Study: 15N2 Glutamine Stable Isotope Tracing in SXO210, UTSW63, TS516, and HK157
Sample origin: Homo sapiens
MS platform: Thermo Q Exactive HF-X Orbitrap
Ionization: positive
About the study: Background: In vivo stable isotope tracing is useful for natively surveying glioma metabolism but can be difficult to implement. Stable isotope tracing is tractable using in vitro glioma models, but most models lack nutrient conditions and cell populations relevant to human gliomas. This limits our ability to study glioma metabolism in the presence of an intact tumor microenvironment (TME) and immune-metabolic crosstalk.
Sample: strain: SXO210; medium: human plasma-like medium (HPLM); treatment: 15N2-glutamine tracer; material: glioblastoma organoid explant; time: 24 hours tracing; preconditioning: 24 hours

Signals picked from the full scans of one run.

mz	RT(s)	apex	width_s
224.112	540	3.9e4	26
260.906	540	3.2e4	18
346.008	541	5.9e5	13
560.076	541	1.0e5	13
145.985	541	9.0e4	7
173.020	541	8.2e4	7
302.018	541	6.2e4	13
121.028	541	5.2e4	20
73.065	541	4.9e4	36
127.086	541	4.8e4	69
149.059	541	4.0e4	13
149.071	541	3.7e4	7
206.128	541	3.6e4	8
139.987	541	3.0e4	8
98.984	542	6.9e4	20
199.107	542	4.3e4	23
320.872	542	3.9e4	14
122.056	543	1.3e5	10
122.089	543	7.6e4	8
212.111	543	6.3e4	18
102.034	543	4.7e4	16
115.086	543	4.7e4	11
208.990	543	4.4e4	85
123.079	543	4.0e4	18
518.898	543	3.1e4	17
471.005	543	3.0e4	6
150.026	544	1.1e5	24
198.037	544	6.6e4	10
222.083	544	6.1e4	14
101.060	544	4.7e4	26
186.148	544	4.7e4	9
355.010	545	5.6e5	12
99.091	545	6.2e4	20
141.065	545	5.5e4	21
392.966	545	3.3e4	9
359.005	547	2.2e5	13
376.991	547	1.2e5	7
378.989	547	7.8e4	15
252.047	547	6.8e4	15
354.010	547	4.6e4	8
190.071	547	3.7e4	37
213.092	548	6.5e4	17
142.086	548	5.6e4	21
380.988	548	5.3e4	8
236.072	548	5.2e4	39
166.086	548	5.1e4	18
278.902	548	4.4e4	9
634.450	548	3.1e4	20
210.133	549	1.0e5	23
189.073	549	5.9e4	28
118.110	549	5.5e4	20
400.242	549	5.0e4	78
212.070	549	4.9e4	46
387.149	549	3.8e4	16
212.121	549	3.7e4	9
393.977	550	2.5e5	12
409.951	550	2.5e5	10
122.079	550	2.1e5	22
212.153	550	1.5e5	12
608.085	550	1.3e5	12
699.021	550	9.3e4	6
431.933	550	8.3e4	9
433.329	550	7.1e4	21
188.092	550	6.6e4	15
212.112	550	6.2e4	13
353.009	550	5.5e4	9
205.081	550	4.9e4	8
125.090	550	4.5e4	54
87.502	550	4.0e4	6
176.091	550	3.8e4	14
459.351	550	3.5e4	6
294.100	550	3.4e4	9
258.109	550	3.2e4	16
387.969	551	4.2e5	10
333.168	551	1.5e5	7
263.086	551	1.5e5	31
244.190	551	1.2e5	38
285.068	551	1.1e5	14
168.028	551	9.9e4	28
204.086	551	8.9e4	12
721.003	551	8.5e4	6
415.960	551	8.4e4	7
331.053	551	7.1e4	6
306.024	551	7.0e4	8
386.151	551	5.5e4	45
344.227	551	5.3e4	17
742.985	551	5.2e4	8
392.979	551	5.1e4	7
372.993	551	5.0e4	13
147.983	551	5.0e4	8
561.101	551	3.9e4	8
170.117	551	3.7e4	23
224.062	551	3.7e4	16
262.102	551	3.6e4	9
347.033	551	3.4e4	6
427.992	551	3.2e4	9
351.011	552	3.1e5	9
122.056	552	1.5e5	47
195.122	552	7.1e4	5
103.956	552	6.3e4	17
